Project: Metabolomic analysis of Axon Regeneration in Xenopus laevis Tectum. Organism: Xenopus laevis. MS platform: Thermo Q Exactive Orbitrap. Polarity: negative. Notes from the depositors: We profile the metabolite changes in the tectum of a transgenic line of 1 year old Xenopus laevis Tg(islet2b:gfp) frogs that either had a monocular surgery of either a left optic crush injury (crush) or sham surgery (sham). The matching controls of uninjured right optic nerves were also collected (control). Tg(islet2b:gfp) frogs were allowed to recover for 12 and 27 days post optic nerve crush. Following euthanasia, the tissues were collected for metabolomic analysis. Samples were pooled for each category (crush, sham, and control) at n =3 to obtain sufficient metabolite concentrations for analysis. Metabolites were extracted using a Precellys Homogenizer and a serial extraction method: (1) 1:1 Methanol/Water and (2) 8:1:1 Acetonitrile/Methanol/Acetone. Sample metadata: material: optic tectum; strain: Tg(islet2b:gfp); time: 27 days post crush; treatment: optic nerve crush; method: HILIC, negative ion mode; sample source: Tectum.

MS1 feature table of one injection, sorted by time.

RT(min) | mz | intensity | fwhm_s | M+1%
12.85 | 87.716 | 2.0e3 | 4 | -
12.85 | 87.715 | 1.7e3 | 6 | -
12.85 | 789.452 | 1.5e3 | 8 | -
12.87 | 286.081 | 3.5e4 | 3 | -
12.87 | 205.839 | 3.3e4 | 3 | -
12.87 | 235.084 | 3.1e4 | 3 | -
12.87 | 127.000 | 2.7e4 | 3 | -
12.87 | 258.047 | 1.8e4 | 3 | -
12.87 | 178.977 | 1.0e4 | 4 | -
12.87 | 162.982 | 7.5e3 | 4 | -
12.87 | 113.988 | 7.1e3 | 4 | -
12.87 | 148.007 | 7.0e3 | 3 | -
12.87 | 381.161 | 6.3e3 | 5 | -
12.87 | 68.994 | 3.7e3 | 6 | -
12.87 | 228.994 | 3.1e3 | 5 | -
12.98 | 136.862 | 1.3e3 | 5 | -
13.01 | 162.838 | 2.8e4 | 4 | -
13.01 | 164.835 | 1.0e4 | 3 | -
13.03 | 160.841 | 3.1e4 | 3 | -
13.06 | 134.894 | 3.7e3 | 21 | -
13.06 | 87.715 | 1.6e3 | 10 | -
13.12 | 84.950 | 1.4e4 | 4 | -
13.12 | 92.006 | 1.3e4 | 3 | -
13.12 | 178.976 | 3.6e3 | 4 | -
13.13 | 235.084 | 3.6e4 | 4 | -
13.13 | 158.990 | 3.3e4 | 4 | -
13.13 | 180.973 | 3.0e4 | 4 | -
13.13 | 128.959 | 2.9e4 | 4 | -
13.13 | 136.861 | 2.7e4 | 3 | -
13.13 | 127.000 | 2.7e4 | 3 | -
13.13 | 209.834 | 2.3e4 | 9 | -
13.13 | 258.047 | 2.1e4 | 3 | -
13.13 | 248.961 | 1.5e4 | 4 | -
13.13 | 138.859 | 1.2e4 | 5 | -
13.13 | 381.161 | 1.2e4 | 6 | -
13.13 | 162.982 | 1.0e4 | 4 | -
13.13 | 214.135 | 9.2e3 | 4 | -
13.13 | 194.988 | 8.6e3 | 9 | -
13.13 | 148.006 | 8.4e3 | 6 | -
13.13 | 140.912 | 8.3e3 | 5 | -
13.13 | 119.946 | 8.3e3 | 5 | -
13.13 | 68.994 | 5.2e3 | 4 | -
13.13 | 244.986 | 4.2e3 | 9 | -
13.13 | 789.463 | 2.3e3 | 9 | -
13.13 | 91.876 | 2.0e3 | 9 | -
13.13 | 153.868 | 1.9e3 | 9 | -
13.13 | 166.915 | 1.7e3 | 5 | -
13.13 | 87.720 | 1.7e3 | 39 | -
13.17 | 70.624 | 5.3e2 | 9 | -
13.20 | 180.972 | 1.6e4 | 4 | -
13.20 | 198.808 | 7.7e3 | 4 | -
13.20 | 87.718 | 2.2e3 | 13 | -
13.20 | 789.444 | 1.8e3 | 10 | -
13.22 | 87.714 | 2.2e3 | 4 | -
13.24 | 441.682 | 3.5e4 | 9 | -
13.24 | 439.685 | 3.2e4 | 7 | -
13.24 | 187.861 | 2.6e4 | 6 | -
13.24 | 170.870 | 1.8e4 | 4 | -
13.24 | 443.679 | 1.7e4 | 8 | -
13.24 | 172.867 | 1.1e4 | 8 | -
13.24 | 286.081 | 1.1e4 | 7 | -
13.24 | 200.119 | 9.2e3 | 7 | -
13.24 | 469.713 | 8.8e3 | 10 | -
13.24 | 180.899 | 8.5e3 | 8 | -
13.24 | 189.931 | 8.1e3 | 8 | -
13.24 | 179.902 | 7.3e3 | 9 | -
13.24 | 177.844 | 6.6e3 | 10 | -
13.24 | 165.836 | 6.0e3 | 10 | -
13.24 | 258.819 | 5.9e3 | 8 | -
13.24 | 253.827 | 5.7e3 | 9 | -
13.24 | 256.822 | 5.6e3 | 8 | -
13.24 | 140.912 | 5.6e3 | 5 | -
13.24 | 264.935 | 5.3e3 | 8 | -
13.24 | 179.841 | 5.1e3 | 6 | -
13.24 | 196.947 | 4.8e3 | 7 | -
13.24 | 416.609 | 4.8e3 | 9 | -
13.24 | 383.157 | 4.8e3 | 10 | -
13.24 | 316.948 | 4.7e3 | 13 | -
13.24 | 171.870 | 4.6e3 | 10 | -
13.24 | 434.580 | 3.9e3 | 9 | -
13.24 | 206.944 | 3.8e3 | 8 | -
13.24 | 174.956 | 3.8e3 | 7 | -
13.24 | 330.964 | 3.6e3 | 9 | -
13.24 | 182.988 | 3.6e3 | 4 | -
13.24 | 150.886 | 3.6e3 | 7 | -
13.24 | 238.932 | 3.4e3 | 8 | -
13.24 | 298.097 | 2.3e3 | 9 | -
13.24 | 172.941 | 2.3e3 | 12 | -
13.24 | 87.715 | 1.8e3 | 10 | -
13.27 | 445.676 | 6.5e3 | 8 | -
13.27 | 418.606 | 4.8e3 | 8 | -
13.27 | 152.883 | 4.4e3 | 9 | -
13.27 | 411.653 | 3.6e3 | 9 | -
13.27 | 166.836 | 3.0e3 | 9 | -
13.27 | 89.023 | 2.1e3 | 9 | -
13.27 | 183.889 | 2.0e3 | 7 | -
13.27 | 144.991 | 1.5e3 | 28 | -
13.29 | 119.034 | 1.3e4 | 4 | -
13.29 | 87.720 | 1.8e3 | 6 | -
13.31 | 161.842 | 3.3e4 | 8 | -
